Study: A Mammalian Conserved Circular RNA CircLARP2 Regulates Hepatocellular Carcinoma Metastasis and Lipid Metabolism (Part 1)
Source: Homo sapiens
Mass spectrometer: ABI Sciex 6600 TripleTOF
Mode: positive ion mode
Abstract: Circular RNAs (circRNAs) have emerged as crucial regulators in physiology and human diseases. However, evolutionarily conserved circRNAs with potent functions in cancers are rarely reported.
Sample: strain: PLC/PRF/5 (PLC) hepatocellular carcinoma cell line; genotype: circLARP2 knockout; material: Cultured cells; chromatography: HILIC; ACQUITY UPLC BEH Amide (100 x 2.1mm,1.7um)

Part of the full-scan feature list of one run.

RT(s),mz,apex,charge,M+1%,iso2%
500,709.5552,1.8e6,1,31,-
501,621.4865,6.6e6,1,39,-
501,672.5400,4.1e6,1,43,-
501,764.5557,3.6e6,1,51,-
501,699.5400,2.8e6,1,46,-
501,717.5244,2.3e6,-,-,-
501,662.5098,1.8e6,-,-,-
502,762.5418,6.5e6,1,48,-
502,785.5161,1.8e6,-,-,-
504,549.4868,7.0e6,-,-,-
504,784.5144,2.6e6,-,-,-
504,828.5502,1.8e6,-,-,-
505,820.5054,3.2e6,1,49,-
505,708.5535,3.1e6,-,-,-
505,814.5062,2.9e6,-,-,-
505,815.5094,2.8e6,1,44,-
505,1482.0484,2.5e6,1,89,-
505,764.5798,2.1e6,-,-,-
506,808.5697,1.4e7,1,42,11
506,768.4925,4.3e6,1,45,23
506,662.4740,2.9e6,1,46,-
507,786.4770,3.0e6,1,59,54
507,521.4556,1.8e6,-,-,-
507,769.4508,1.6e6,1,53,-
508,587.5022,2.5e6,-,-,-
508,736.5468,1.8e6,1,38,-
509,1419.0874,5.5e6,1,79,56
509,1441.0683,3.1e6,1,108,54
509,652.4662,2.8e6,1,45,-
510,1378.1087,5.5e6,1,80,29
510,1400.0905,4.0e6,1,76,31
510,773.5096,1.7e6,-,-,-
510,1366.7902,1.6e6,-,-,-
511,742.5361,6.9e6,1,46,-
511,810.5268,4.4e6,1,49,-
511,736.5824,3.6e6,-,-,-
511,671.5473,3.1e6,-,-,-
511,906.6008,2.4e6,1,68,-
511,712.4911,1.8e6,1,61,-
512,662.5102,8.8e6,1,42,-
512,721.5837,7.7e6,1,40,8
512,788.5568,6.8e6,1,49,-
512,1445.1070,4.0e6,1,93,39
512,836.5418,3.8e6,1,52,-
512,1486.0794,2.3e6,1,102,-
512,834.5854,7.7e6,1,44,16
512,680.5444,4.0e6,1,42,-
512,1467.0841,1.9e6,1,88,-
513,759.5616,8.5e6,-,-,-
513,760.5115,7.4e6,1,41,-
513,856.5835,5.1e6,1,56,-
513,698.5550,2.2e6,1,57,-
513,1422.0506,1.8e6,1,68,-
514,613.5177,6.6e6,1,43,-
514,848.6082,2.5e6,1,59,-
514,1103.6787,1.8e6,1,71,-
514,1081.6974,1.6e6,-,-,-
515,714.5030,1.1e7,1,40,-
516,764.5558,9.7e6,1,45,14
516,647.5020,3.2e6,1,55,-
516,885.5462,2.3e6,1,69,-
516,506.4924,2.1e6,-,-,-
517,1227.7547,2.1e7,1,72,30
517,688.4896,1.5e7,1,38,14
517,788.5204,1.3e7,1,56,23
517,547.4710,7.4e6,1,48,-
517,1472.0652,3.3e6,1,94,-
517,1560.0963,3.3e6,1,74,63
517,520.5079,3.2e6,-,-,-
517,1536.0972,2.7e6,1,99,-
517,1024.6743,2.6e6,1,70,-
517,1006.6654,2.5e6,1,40,-
517,1209.7439,2.2e6,1,98,-
517,1510.0799,2.2e6,1,105,-
517,870.5898,1.8e6,1,64,-
517,710.4712,1.7e6,1,38,-
517,1265.7103,1.7e6,1,67,-
518,802.5339,2.3e7,1,48,-
520,738.5055,2.2e7,1,48,-
520,703.5732,9.6e6,1,39,-
520,810.6005,8.9e6,1,49,20
520,597.4863,6.9e6,1,45,-
520,878.5728,3.6e6,1,56,-
520,762.5618,2.4e6,1,63,-
520,822.5262,2.4e6,1,49,-
520,1040.6700,2.3e6,1,59,-
520,601.5177,2.6e7,1,41,11
520,688.5257,1.1e7,1,36,-
520,1340.8951,1.0e7,2,134,-
520,666.5325,4.5e6,-,-,-
520,736.5827,3.5e6,1,44,-
520,861.5467,2.7e6,-,-,-
520,686.5085,2.3e6,1,41,-
520,840.5497,1.7e6,1,56,-
520,1062.6530,1.7e6,1,63,-
520,536.5024,1.6e6,-,-,-
521,883.5285,2.7e6,1,50,-
524,778.5337,1.5e7,1,47,-
524,715.5734,1.3e7,1,55,12
524,828.5494,1.0e7,1,54,-
524,764.5201,4.4e6,-,-,-
524,1448.0656,3.8e6,1,89,45
524,738.5420,3.7e6,1,52,-
524,1458.0468,1.8e6,1,61,-
524,1496.0647,1.7e6,1,126,-
525,741.5517,5.6e6,1,38,-
525,1474.0827,5.1e6,1,105,49
525,752.5573,2.3e6,1,68,-
525,808.5055,2.2e6,1,42,-
525,794.5062,1.8e6,-,-,-
525,1436.0666,6.2e6,1,78,43
525,720.4960,3.6e6,1,51,-
525,651.5333,3.5e6,1,63,-
525,1524.0983,3.2e6,1,127,77
525,750.5636,3.0e6,-,-,-
526,589.5177,7.5e6,1,46,-
526,836.6161,2.5e6,-,-,-
527,890.5731,2.2e6,1,78,-
528,613.5176,1.3e7,1,44,-
528,777.5597,6.4e6,-,-,-
528,882.5991,2.4e6,1,59,-
528,887.5620,2.4e6,1,62,-
528,790.5328,2.1e6,-,-,-
528,873.5459,1.7e6,1,62,-
528,909.5437,1.6e6,-,-,-
529,834.5851,7.4e6,1,44,-
529,584.5599,6.2e6,1,38,-
529,712.5246,4.9e6,1,52,-
529,904.5890,3.3e6,1,63,-
529,816.6454,3.0e6,1,52,-
529,850.5933,1.9e6,-,-,-
530,1082.7287,2.1e6,1,59,-
531,1047.6935,7.2e6,1,56,21
531,1110.7598,5.5e6,1,67,22
532,1065.7020,2.1e7,1,58,23
532,1384.8291,6.1e6,1,78,29
532,1406.8096,3.8e6,1,82,22
532,1103.6577,3.8e6,1,69,24
532,820.6066,2.0e6,1,56,-
532,736.4873,1.7e6,-,-,-
532,766.5320,1.5e7,1,47,-
532,714.5050,1.4e7,1,44,11
532,804.5497,8.9e6,1,46,-
532,628.5363,7.7e6,1,24,-
532,639.5333,5.3e6,1,46,-
532,573.4866,5.2e6,1,49,-
532,313.2729,4.7e6,-,-,-
532,526.5182,3.6e6,1,34,-
532,752.5797,3.1e6,1,42,-
532,611.5383,2.7e6,1,36,-
533,785.5773,5.6e6,-,-,-
533,748.5119,4.1e6,1,38,-
533,746.5121,3.3e6,1,71,-
533,786.5276,3.0e6,1,78,-
533,563.5023,2.5e6,1,41,-
535,900.6019,3.3e6,1,60,-
535,1500.0986,2.3e6,1,89,-
535,1488.0954,2.1e6,1,62,-
535,1462.0816,2.0e6,1,94,58
536,520.5078,2.0e7,1,37,7
536,1006.6652,1.8e7,1,64,23
536,264.2680,1.1e7,1,21,-
536,856.5835,6.5e6,1,57,-
536,860.6081,4.4e6,1,41,-
536,844.6164,3.8e6,1,52,-
536,878.6179,3.7e6,1,49,-
536,536.5027,3.5e6,1,29,-
536,734.5684,3.5e6,1,54,-
536,862.6224,3.5e6,1,47,-
536,1062.6312,2.9e6,-,-,-
536,663.4524,2.8e6,1,43,-
536,502.4973,2.7e6,1,34,-
536,682.5595,1.9e6,1,50,-
536,777.6098,1.6e7,1,44,12
536,597.4865,1.1e7,1,50,11
536,776.5200,4.0e6,1,48,-
536,662.4487,3.3e6,-,-,-
536,1069.7336,2.3e6,1,79,34
537,814.5729,5.1e6,1,61,-
537,1210.8109,2.6e6,1,90,38
537,721.4593,1.9e6,1,50,-
538,760.4829,2.2e6,1,76,-
539,776.5559,2.0e7,1,48,-
539,714.5415,1.4e7,-,-,-
539,691.5738,1.2e7,1,39,11
539,1238.8407,2.4e6,1,81,-
539,1181.7485,2.3e6,1,70,-
539,790.5341,2.2e6,1,58,-
540,797.5279,2.4e6,1,81,-
541,339.2887,2.5e7,1,27,4
541,752.5186,7.7e6,1,46,-
541,708.5405,7.1e6,1,32,-
541,668.5448,5.5e6,1,49,11
541,506.4924,3.1e6,1,41,-
541,884.6051,1.7e6,1,38,-
541,636.4942,6.7e6,1,44,10
541,715.5448,5.7e6,-,-,-
541,686.5546,3.0e6,1,52,-
541,760.5845,2.6e6,1,54,-
541,822.5884,1.7e6,-,-,-
